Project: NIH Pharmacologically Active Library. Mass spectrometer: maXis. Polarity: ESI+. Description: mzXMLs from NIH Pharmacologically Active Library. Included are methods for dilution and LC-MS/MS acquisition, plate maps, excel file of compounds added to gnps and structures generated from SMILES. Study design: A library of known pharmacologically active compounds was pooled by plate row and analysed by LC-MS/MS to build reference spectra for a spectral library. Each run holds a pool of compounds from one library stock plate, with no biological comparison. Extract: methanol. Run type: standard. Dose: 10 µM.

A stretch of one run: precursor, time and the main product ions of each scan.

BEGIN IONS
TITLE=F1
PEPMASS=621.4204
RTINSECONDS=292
250.175 8
288.903 10
321.191 10
350.875 10
365.942 11
385.984 9
408.067 9
512.949 9
616.440 11
621.419 100
END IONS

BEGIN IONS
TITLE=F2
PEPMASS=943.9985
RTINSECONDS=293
217.047 93
301.230 90
385.241 93
454.987 98
534.878 79
658.979 83
666.938 76
686.915 95
839.996 90
941.463 100
END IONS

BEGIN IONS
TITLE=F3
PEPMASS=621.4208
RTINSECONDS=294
191.025 3
206.079 4
331.213 4
334.270 3
376.363 4
427.293 4
441.872 3
449.852 4
471.085 5
621.419 100
END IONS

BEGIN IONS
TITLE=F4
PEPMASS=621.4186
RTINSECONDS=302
171.120 30
239.094 21
317.131 23
341.933 26
344.100 22
424.192 24
429.187 21
500.553 30
619.401 46
621.411 100
END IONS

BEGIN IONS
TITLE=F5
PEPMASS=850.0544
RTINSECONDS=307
221.948 30
234.070 29
291.191 30
344.097 33
344.839 30
627.943 33
630.359 29
790.198 33
808.006 100
809.025 42
END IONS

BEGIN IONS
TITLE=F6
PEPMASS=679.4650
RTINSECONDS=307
280.861 11
315.121 10
331.209 12
336.125 10
342.198 11
344.784 12
379.226 11
585.784 12
608.353 13
679.460 100
END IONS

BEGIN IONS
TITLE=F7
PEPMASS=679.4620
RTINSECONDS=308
260.125 5
297.930 5
401.177 6
420.433 6
436.807 5
460.732 5
479.481 5
597.752 5
621.406 5
679.459 100
END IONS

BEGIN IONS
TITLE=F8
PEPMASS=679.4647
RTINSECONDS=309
184.072 3
212.094 3
299.364 3
309.080 3
388.181 4
542.797 3
580.056 3
636.043 3
652.868 3
679.459 100
END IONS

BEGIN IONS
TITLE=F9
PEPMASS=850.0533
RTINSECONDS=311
194.010 28
309.812 36
407.838 28
437.189 52
453.231 27
463.261 31
546.541 28
694.971 27
807.995 100
809.014 30
END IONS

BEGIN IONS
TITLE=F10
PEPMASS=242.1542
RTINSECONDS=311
116.006 39
123.075 36
129.067 34
134.940 53
142.060 39
154.058 37
171.102 100
172.101 67
176.967 36
184.105 35
END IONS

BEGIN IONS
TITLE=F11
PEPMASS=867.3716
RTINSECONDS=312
180.135 5
414.764 5
437.185 8
438.187 6
453.167 100
454.171 24
455.166 12
588.847 5
636.777 5
637.113 5
END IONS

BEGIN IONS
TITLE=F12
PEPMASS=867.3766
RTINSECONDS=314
192.825 8
276.849 7
327.806 6
345.235 7
351.031 7
437.189 16
453.167 100
454.168 25
455.168 17
476.105 7
END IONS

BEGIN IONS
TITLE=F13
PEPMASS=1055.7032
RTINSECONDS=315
367.225 100
368.228 25
369.231 4
385.235 17
386.239 4
END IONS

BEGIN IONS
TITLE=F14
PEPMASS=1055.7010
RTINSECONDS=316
136.074 19
160.141 19
358.012 19
366.703 18
367.222 100
367.333 18
368.228 38
370.007 17
385.240 31
628.067 17
END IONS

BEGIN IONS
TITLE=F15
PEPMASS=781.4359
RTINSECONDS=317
102.094 27
190.920 24
241.089 26
284.911 25
388.867 34
437.194 100
438.190 46
439.215 29
490.773 28
640.155 27
END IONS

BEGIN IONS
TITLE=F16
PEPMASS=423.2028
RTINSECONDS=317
153.862 24
179.137 24
220.979 31
258.897 29
313.201 23
323.381 29
340.323 26
362.902 27
367.229 24
423.201 100
END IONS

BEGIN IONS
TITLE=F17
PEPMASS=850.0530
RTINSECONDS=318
161.016 23
299.926 25
309.980 26
451.961 35
461.014 26
563.970 29
581.269 25
807.997 100
809.007 61
813.075 23
END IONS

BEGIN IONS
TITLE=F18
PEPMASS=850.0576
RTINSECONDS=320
357.949 19
381.221 19
437.178 15
458.846 16
482.900 16
495.153 15
577.600 20
592.746 15
675.971 16
808.005 100
END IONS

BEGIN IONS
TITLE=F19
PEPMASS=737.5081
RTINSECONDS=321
184.916 13
195.794 11
199.178 12
218.890 11
277.161 14
292.156 14
437.194 13
493.816 11
512.882 11
737.500 100
END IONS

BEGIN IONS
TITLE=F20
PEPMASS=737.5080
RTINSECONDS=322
166.998 10
218.940 9
265.964 9
266.127 9
269.112 8
325.210 13
384.867 10
655.989 12
730.365 11
737.505 100
END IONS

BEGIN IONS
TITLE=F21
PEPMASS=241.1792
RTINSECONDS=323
91.053 32
117.058 36
129.079 34
156.082 36
157.086 38
170.093 34
171.106 64
172.104 100
184.118 33
185.113 32
END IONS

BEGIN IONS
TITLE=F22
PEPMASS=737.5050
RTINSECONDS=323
247.065 9
313.202 10
320.204 9
393.978 10
438.194 12
445.822 8
537.021 8
555.741 9
734.194 11
737.494 100
END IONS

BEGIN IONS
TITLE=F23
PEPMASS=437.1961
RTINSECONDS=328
98.987 19
133.062 23
135.083 25
171.107 18
176.891 21
185.170 19
238.851 23
336.063 24
435.191 19
437.193 100
END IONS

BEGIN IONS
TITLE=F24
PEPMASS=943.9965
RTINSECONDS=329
107.972 65
110.067 65
269.106 72
301.203 62
390.203 62
398.177 58
403.657 80
437.174 100
596.182 58
605.789 61
END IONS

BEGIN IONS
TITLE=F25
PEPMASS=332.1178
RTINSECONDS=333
123.044 65
143.098 37
154.018 100
154.064 38
156.013 86
203.040 65
212.074 92
213.079 61
276.056 43
276.115 37
END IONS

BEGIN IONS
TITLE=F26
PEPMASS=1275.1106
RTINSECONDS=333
46.030 19
234.128 21
354.096 100
355.121 25
356.085 45
357.256 22
385.226 18
755.399 21
943.997 42
1028.018 17
END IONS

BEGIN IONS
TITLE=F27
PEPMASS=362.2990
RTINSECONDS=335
102.093 100
123.116 44
128.107 39
140.142 25
196.045 32
202.113 28
235.876 29
283.260 100
284.260 30
302.193 24
END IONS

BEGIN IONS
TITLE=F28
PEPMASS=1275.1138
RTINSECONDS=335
196.165 54
235.055 49
236.148 43
244.790 47
321.156 53
354.099 100
356.096 81
408.296 44
866.630 48
919.765 52
END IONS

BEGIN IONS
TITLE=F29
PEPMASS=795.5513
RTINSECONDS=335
132.989 14
295.883 14
378.962 14
399.875 15
406.986 14
471.159 23
477.227 23
532.727 14
784.329 28
795.548 100
END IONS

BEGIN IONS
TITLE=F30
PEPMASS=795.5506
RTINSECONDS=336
279.988 13
311.999 16
406.898 18
417.188 14
438.777 14
441.282 21
491.078 13
557.836 22
586.825 15
795.544 100
END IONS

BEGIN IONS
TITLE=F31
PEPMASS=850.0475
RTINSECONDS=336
129.992 34
378.285 24
411.944 21
451.936 21
535.293 22
539.122 22
558.833 21
675.976 23
808.008 100
809.002 36
END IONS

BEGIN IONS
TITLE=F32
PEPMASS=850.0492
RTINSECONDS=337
98.911 39
274.965 33
437.192 85
438.202 31
534.911 49
537.778 31
646.937 32
675.978 66
795.589 32
808.007 100
END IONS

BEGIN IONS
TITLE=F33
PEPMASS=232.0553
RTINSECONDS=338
167.072 8
168.081 14
178.069 9
179.076 13
181.062 11
182.065 8
196.034 8
196.076 100
197.082 28
214.040 16
END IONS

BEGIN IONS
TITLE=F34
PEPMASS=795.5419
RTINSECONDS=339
243.943 33
271.052 33
306.870 32
385.171 33
415.806 34
446.860 44
500.219 36
543.720 38
558.814 34
795.537 100
END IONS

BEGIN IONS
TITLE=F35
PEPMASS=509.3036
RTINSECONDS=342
51.999 29
243.145 32
244.144 42
255.227 100
289.154 77
295.910 36
312.171 29
312.292 38
355.037 32
359.789 32
END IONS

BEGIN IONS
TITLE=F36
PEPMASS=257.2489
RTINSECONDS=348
95.085 30
156.087 31
168.077 38
171.102 100
172.111 73
181.080 30
185.127 30
187.106 34
189.918 41
200.072 34
END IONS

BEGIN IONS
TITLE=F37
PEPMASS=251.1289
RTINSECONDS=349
98.035 40
101.005 28
102.048 33
103.051 29
104.054 43
105.070 45
123.082 42
133.065 100
154.901 36
158.924 36
END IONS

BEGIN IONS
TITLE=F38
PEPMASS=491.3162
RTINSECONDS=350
99.916 20
136.936 20
145.112 20
257.152 100
258.162 27
272.143 24
275.164 24
380.704 19
391.277 17
471.228 18
END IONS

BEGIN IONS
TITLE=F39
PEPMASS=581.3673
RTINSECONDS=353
135.074 22
155.071 23
184.123 24
232.996 22
236.975 22
243.123 25
296.153 23
297.240 22
316.192 25
581.366 100
END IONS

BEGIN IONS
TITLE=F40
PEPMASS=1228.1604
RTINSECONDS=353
105.979 6
219.974 6
307.143 100
307.186 9
307.211 6
308.142 21
311.218 7
771.102 7
872.962 6
943.975 7
END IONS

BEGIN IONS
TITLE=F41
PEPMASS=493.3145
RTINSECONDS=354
159.070 10
164.898 7
220.929 9
236.142 8
262.093 9
384.222 9
434.282 8
455.301 8
471.176 8
493.313 100
END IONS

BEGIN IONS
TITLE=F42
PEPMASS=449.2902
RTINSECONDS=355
112.992 19
182.975 22
183.109 16
243.127 18
258.948 19
276.148 20
398.801 19
447.294 28
447.740 22
449.289 100
END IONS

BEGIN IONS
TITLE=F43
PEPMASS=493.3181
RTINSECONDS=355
57.994 28
127.034 21
135.120 22
155.074 21
241.049 22
319.830 22
332.870 23
342.235 22
447.778 30
493.317 100
END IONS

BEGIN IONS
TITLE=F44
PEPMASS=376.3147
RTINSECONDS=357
102.093 36
123.120 47
135.104 26
162.066 25
185.121 26
199.083 25
199.966 30
311.289 100
312.296 29
368.349 44
END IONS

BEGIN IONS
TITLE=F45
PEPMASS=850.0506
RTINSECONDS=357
156.946 23
236.975 27
281.205 24
383.092 26
431.950 25
452.808 24
543.970 36
750.659 23
808.002 100
809.011 28
END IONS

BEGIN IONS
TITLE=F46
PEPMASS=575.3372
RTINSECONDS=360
203.090 17
277.180 28
299.161 100
300.162 29
300.216 18
301.155 18
316.150 18
316.178 18
321.142 17
497.157 19
END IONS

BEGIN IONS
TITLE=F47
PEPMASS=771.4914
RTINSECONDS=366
219.069 15
375.205 15
419.214 17
452.207 14
489.056 14
506.448 19
547.598 17
657.668 15
707.971 15
771.485 100
END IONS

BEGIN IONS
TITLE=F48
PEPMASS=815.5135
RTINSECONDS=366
186.084 12
214.930 18
280.874 12
418.095 13
424.172 17
476.879 12
584.918 14
813.549 17
813.621 13
815.509 100
END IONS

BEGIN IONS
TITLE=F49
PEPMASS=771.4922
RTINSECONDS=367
155.067 13
301.145 12
400.181 11
480.251 12
500.833 11
517.186 13
671.814 10
728.183 12
768.419 12
771.482 100
END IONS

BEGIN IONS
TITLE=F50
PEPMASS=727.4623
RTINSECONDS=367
158.105 8
165.095 11
170.093 8
250.049 9
302.146 9
338.105 9
347.173 9
532.051 9
697.019 9
727.459 100
END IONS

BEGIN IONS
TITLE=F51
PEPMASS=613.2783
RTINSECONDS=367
76.893 20
172.135 19
220.935 19
259.240 29
287.254 24
301.138 56
335.126 100
336.127 50
337.097 28
337.154 19
END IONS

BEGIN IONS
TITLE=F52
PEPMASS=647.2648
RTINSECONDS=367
201.991 38
301.142 100
302.150 38
308.951 37
340.863 36
351.169 49
366.128 37
412.089 41
496.735 36
498.497 39
END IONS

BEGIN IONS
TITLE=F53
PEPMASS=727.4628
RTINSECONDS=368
301.145 9
315.082 6
352.902 6
413.165 6
416.131 6
419.213 6
555.201 6
641.352 10
685.434 8
727.458 100
END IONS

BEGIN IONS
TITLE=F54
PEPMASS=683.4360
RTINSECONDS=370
202.113 5
204.970 5
271.154 7
283.260 5
287.147 4
331.170 5
459.251 5
664.304 5
681.496 4
683.430 100
END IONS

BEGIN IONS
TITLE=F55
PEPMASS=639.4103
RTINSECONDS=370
185.086 6
301.135 14
347.161 7
354.954 6
393.726 6
513.274 8
553.294 7
554.312 7
635.923 6
639.404 100
END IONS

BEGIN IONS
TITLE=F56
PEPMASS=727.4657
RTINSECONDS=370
199.105 26
222.064 29
261.092 27
299.995 22
301.151 42
408.107 24
415.490 24
465.886 28
685.447 25
727.459 100
END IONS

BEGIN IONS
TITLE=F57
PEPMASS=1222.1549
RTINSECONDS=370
295.746 13
301.089 19
301.140 100
301.199 13
301.341 17
302.137 30
369.113 15
401.177 18
476.292 22
992.845 14
END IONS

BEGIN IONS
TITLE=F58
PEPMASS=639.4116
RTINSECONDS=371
127.037 7
243.123 7
301.144 14
328.650 5
364.223 4
391.198 6
443.028 5
553.285 6
554.292 6
639.405 100
END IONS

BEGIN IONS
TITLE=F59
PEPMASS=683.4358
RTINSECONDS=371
155.067 18
257.158 18
303.137 18
364.949 22
397.248 24
552.303 18
582.158 18
606.695 27
642.626 21
683.428 100
END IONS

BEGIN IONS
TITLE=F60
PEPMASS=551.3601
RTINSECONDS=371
90.084 16
127.039 28
137.064 17
183.099 15
199.102 18
200.101 17
236.158 17
277.940 20
326.323 15
551.354 100
END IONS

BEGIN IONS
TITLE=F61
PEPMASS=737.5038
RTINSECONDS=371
128.953 21
135.086 21
226.199 25
281.839 21
297.058 23
301.140 21
407.163 28
455.931 20
735.096 21
737.501 100
END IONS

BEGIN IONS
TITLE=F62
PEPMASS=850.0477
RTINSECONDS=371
312.072 34
314.224 27
322.927 28
369.361 36
411.944 27
454.415 49
543.976 34
686.947 36
807.998 100
809.019 50
END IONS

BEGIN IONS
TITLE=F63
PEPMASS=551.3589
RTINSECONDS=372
111.040 10
127.040 6
155.068 6
171.065 6
199.096 9
463.149 7
465.241 9
479.263 7
514.804 7
551.356 100
END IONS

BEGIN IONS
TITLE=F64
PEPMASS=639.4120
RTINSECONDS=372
136.928 10
156.948 9
169.075 10
185.086 9
220.899 10
260.122 8
330.117 9
362.213 9
387.150 9
639.405 100
END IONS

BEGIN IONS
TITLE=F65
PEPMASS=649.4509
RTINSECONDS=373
142.164 11
227.086 11
296.966 10
360.200 9
405.025 10
421.970 7
481.267 8
483.171 8
542.366 8
649.448 100
END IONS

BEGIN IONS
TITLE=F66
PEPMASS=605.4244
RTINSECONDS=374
86.899 6
133.122 7
282.946 7
299.075 6
301.141 8
315.189 15
366.003 6
511.310 7
600.651 7
605.421 100
END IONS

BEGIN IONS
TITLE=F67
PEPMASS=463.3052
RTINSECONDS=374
112.072 21
129.104 25
215.090 25
230.884 21
309.287 20
323.221 20
372.120 24
391.202 20
394.156 20
463.300 100
END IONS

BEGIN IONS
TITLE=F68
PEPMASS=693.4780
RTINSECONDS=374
123.090 25
277.221 22
311.292 22
347.031 25
399.218 28
412.194 24
414.833 24
560.537 31
628.427 26
693.487 100
END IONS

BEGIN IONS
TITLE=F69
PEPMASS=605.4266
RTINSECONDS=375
130.001 7
221.107 7
245.241 7
273.156 7
279.795 7
289.089 8
303.920 7
315.191 59
316.209 7
605.420 100
END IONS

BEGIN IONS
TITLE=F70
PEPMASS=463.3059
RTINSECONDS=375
109.106 11
133.069 10
161.062 11
189.047 11
245.107 11
334.911 10
363.172 11
377.221 10
405.318 11
463.300 100
END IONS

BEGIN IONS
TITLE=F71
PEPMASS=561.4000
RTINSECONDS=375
202.246 5
220.933 5
247.936 5
257.190 4
315.185 4
340.892 5
393.198 6
556.591 5
558.489 5
561.396 100
END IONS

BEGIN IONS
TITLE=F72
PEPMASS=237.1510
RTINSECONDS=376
62.072 31
66.100 34
92.051 61
107.048 78
108.053 15
147.079 100
163.114 23
174.906 26
179.103 34
197.111 46
END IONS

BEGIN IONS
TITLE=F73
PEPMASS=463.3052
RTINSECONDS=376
197.046 13
320.219 14
335.990 12
355.877 12
377.196 12
385.285 14
386.274 12
392.049 15
415.174 12
463.302 100
END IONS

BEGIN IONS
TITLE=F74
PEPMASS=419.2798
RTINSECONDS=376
109.085 22
142.060 27
146.981 20
173.003 19
228.832 24
271.173 19
277.194 18
334.161 17
400.117 21
419.276 100
END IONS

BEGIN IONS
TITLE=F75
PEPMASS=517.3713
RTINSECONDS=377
121.091 7
187.968 7
192.036 7
290.974 8
300.823 7
332.161 8
368.352 14
490.333 7
508.106 7
517.368 100
END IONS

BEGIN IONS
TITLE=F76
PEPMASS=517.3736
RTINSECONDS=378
123.117 7
154.010 6
221.189 7
247.015 6
290.030 7
336.030 6
409.906 6
486.286 7
501.092 6
517.372 100
END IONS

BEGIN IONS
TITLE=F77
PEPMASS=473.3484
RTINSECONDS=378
213.232 12
223.064 12
229.187 9
231.895 9
297.183 9
351.244 10
383.217 9
406.833 12
428.211 10
473.344 100
END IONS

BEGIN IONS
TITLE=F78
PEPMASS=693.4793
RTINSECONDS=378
250.934 89
290.977 75
301.206 100
337.015 72
386.238 74
419.206 79
437.194 74
445.893 87
448.806 74
689.855 79
END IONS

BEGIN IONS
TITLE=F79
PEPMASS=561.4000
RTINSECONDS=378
109.106 82
234.994 90
271.167 72
295.842 80
364.983 77
387.851 73
444.205 100
450.389 67
485.326 77
544.259 67
END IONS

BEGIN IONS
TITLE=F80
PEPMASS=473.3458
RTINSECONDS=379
102.094 9
112.958 9
251.035 8
298.810 8
309.182 10
315.216 9
404.176 9
471.375 9
471.427 8
473.346 100
END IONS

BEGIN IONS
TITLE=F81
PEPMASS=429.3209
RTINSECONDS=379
145.051 19
193.130 17
202.111 16
311.296 21
316.221 21
344.030 16
355.216 16
367.829 19
373.962 21
429.320 100
END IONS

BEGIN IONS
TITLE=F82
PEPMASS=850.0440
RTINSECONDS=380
161.029 25
203.056 24
301.960 29
383.178 28
422.812 24
523.961 25
573.289 28
675.987 37
807.999 100
808.112 25
END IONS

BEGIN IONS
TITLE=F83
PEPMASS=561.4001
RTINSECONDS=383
103.958 17
266.156 15
321.945 19
331.213 15
337.992 15
390.942 18
420.030 17
499.365 15
558.442 14
561.397 100
END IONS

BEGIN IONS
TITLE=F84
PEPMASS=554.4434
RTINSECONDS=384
102.091 29
115.041 17
123.116 50
247.973 11
283.261 100
284.265 17
340.320 78
341.325 44
342.324 13
366.340 15
END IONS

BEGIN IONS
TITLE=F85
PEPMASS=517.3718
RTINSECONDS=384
170.904 14
175.124 15
239.944 19
276.194 15
277.128 18
287.200 14
399.218 15
413.950 15
477.335 14
517.372 100
END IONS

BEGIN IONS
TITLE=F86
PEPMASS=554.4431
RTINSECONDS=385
102.091 28
109.095 18
166.957 17
192.897 21
283.264 78
284.265 28
300.288 21
302.876 17
340.319 100
341.325 23
END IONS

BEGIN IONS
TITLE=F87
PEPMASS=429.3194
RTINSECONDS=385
55.083 14
110.091 14
145.052 13
185.240 14
240.931 14
314.768 16
389.130 13
407.267 15
407.777 16
429.316 100
END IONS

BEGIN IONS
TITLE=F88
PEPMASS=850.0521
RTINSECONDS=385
146.996 23
221.951 20
229.920 23
303.903 21
425.936 20
563.970 29
583.955 20
709.559 24
807.999 100
808.999 27
END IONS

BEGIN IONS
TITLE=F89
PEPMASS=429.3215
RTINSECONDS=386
91.055 19
130.901 17
236.880 16
247.137 16
306.821 16
387.256 16
391.206 18
399.771 19
407.274 16
429.315 100
END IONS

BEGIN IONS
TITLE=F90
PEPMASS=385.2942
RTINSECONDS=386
95.083 63
109.066 61
123.110 66
133.060 73
149.132 100
180.964 68
187.144 65
242.890 61
302.918 59
354.339 62
END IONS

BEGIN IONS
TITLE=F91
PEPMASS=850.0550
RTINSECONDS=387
255.969 21
290.108 20
341.252 20
359.241 24
392.096 20
487.349 21
603.762 25
676.000 40
808.004 100
809.037 23
END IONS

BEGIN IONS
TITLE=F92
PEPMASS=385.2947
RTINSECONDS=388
140.990 47
158.120 60
163.150 49
181.046 49
258.132 52
267.001 48
267.196 50
283.264 47
309.204 100
383.228 49
END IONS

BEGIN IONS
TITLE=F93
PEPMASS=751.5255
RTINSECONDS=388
178.110 74
224.938 94
240.919 75
309.204 89
315.202 85
336.891 89
379.020 92
401.899 100
435.129 74
530.707 87
END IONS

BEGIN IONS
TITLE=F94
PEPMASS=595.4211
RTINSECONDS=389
88.046 8
156.956 8
166.908 7
297.261 8
309.203 100
310.205 23
311.213 11
313.216 7
452.249 8
592.883 7
END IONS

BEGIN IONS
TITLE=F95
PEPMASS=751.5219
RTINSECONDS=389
213.976 10
216.936 11
220.938 9
276.069 12
362.936 12
409.987 11
613.425 10
677.061 10
681.329 12
751.521 100
END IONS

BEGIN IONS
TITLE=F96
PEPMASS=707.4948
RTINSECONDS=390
149.954 4
255.927 4
318.927 6
371.165 4
377.171 6
462.289 5
528.907 4
564.474 5
590.413 4
707.490 100
END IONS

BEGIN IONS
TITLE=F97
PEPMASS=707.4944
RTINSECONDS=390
45.958 7
237.061 7
276.956 8
309.205 8
323.862 7
378.172 7
413.276 8
439.232 7
555.300 7
707.487 100
END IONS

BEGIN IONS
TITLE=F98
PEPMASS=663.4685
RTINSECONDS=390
173.136 4
309.210 7
439.205 5
481.263 6
495.269 8
576.864 4
607.411 4
620.544 4
645.722 4
663.467 100
END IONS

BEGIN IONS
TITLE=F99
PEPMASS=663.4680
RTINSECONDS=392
169.818 4
313.209 4
383.133 5
439.196 6
481.260 5
495.271 5
551.307 6
655.459 4
661.654 4
663.463 100
END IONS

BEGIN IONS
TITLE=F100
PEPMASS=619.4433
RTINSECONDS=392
128.955 5
158.107 5
269.164 4
300.999 5
351.222 5
443.400 5
489.042 5
536.823 5
541.416 4
619.439 100
END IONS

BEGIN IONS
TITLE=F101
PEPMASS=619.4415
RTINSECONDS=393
133.087 4
147.083 4
369.159 4
387.182 4
456.309 3
494.763 3
519.611 3
598.244 4
616.991 4
619.440 100
END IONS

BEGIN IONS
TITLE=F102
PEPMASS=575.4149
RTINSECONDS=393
177.081 7
226.133 6
270.705 7
285.268 7
313.044 6
371.786 6
393.218 6
545.081 7
563.954 6
575.408 100
END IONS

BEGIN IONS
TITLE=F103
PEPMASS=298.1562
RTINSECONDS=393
107.053 18
128.066 15
135.072 15
136.053 20
200.061 19
225.087 17
242.093 100
243.094 16
254.192 16
298.160 15
END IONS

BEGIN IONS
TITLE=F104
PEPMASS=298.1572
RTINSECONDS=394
86.916 40
93.043 37
139.056 40
152.070 44
194.907 37
197.119 44
198.128 36
199.060 61
213.084 36
242.091 100
END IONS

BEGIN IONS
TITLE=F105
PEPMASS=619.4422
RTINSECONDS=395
121.061 32
185.046 27
189.132 28
211.118 27
226.927 26
348.211 29
350.868 26
376.329 30
611.396 27
619.435 100
END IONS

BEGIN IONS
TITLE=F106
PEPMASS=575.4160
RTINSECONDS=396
163.157 9
234.207 8
250.175 8
280.204 8
301.147 11
349.125 11
354.197 11
503.424 9
535.261 9
575.414 100
END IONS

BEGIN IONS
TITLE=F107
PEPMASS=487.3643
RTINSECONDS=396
157.103 42
177.972 37
231.201 38
257.088 44
268.199 47
296.907 35
305.159 100
385.308 46
386.700 36
443.333 40
END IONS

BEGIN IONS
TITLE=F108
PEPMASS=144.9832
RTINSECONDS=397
103.957 100
105.860 68
105.961 52
123.966 57
131.960 54
END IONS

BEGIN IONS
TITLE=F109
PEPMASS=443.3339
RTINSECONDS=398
153.995 13
184.102 10
203.178 10
218.946 11
247.957 11
261.131 12
301.147 13
416.960 13
441.012 10
443.332 100
END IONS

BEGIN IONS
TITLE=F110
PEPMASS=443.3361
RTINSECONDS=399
155.089 9
261.124 12
277.151 10
322.356 8
324.141 8
386.082 9
399.803 9
409.177 8
422.485 10
443.332 100
END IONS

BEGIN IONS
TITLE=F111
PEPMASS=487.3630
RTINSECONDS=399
100.077 16
116.102 17
135.113 16
199.083 15
221.086 21
225.870 16
259.093 19
314.023 18
485.333 16
487.361 100
END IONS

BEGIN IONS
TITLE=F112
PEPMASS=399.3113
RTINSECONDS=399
106.973 22
113.963 22
147.119 22
167.075 22
221.190 23
287.791 23
332.137 24
359.204 25
380.347 24
399.307 100
END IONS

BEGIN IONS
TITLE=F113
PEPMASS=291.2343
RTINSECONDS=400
133.046 30
148.093 32
161.095 65
164.018 34
179.107 100
221.130 40
232.110 31
234.137 36
239.140 34
249.181 28
END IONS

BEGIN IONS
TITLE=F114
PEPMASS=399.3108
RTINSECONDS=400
122.099 15
132.104 15
135.120 12
175.015 11
192.160 12
251.076 12
266.994 12
302.167 13
315.262 13
399.305 100
END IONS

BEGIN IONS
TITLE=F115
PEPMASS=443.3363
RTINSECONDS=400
177.171 33
184.884 28
236.130 25
263.167 34
309.210 23
373.227 33
386.207 25
417.301 36
441.312 23
443.334 100
END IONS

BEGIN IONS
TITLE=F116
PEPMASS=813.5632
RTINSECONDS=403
145.189 20
202.124 21
269.874 22
376.927 21
418.807 22
447.290 22
527.279 22
745.373 22
810.550 27
813.556 100
END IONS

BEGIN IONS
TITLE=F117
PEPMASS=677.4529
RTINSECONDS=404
196.028 25
244.930 26
330.938 33
336.183 25
343.075 28
495.263 28
501.265 32
509.988 25
606.009 40
677.445 100
END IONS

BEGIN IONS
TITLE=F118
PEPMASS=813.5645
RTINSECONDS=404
282.913 42
328.210 40
540.829 38
544.468 39
605.814 42
753.519 41
809.559 51
810.561 60
811.553 100
813.558 73
END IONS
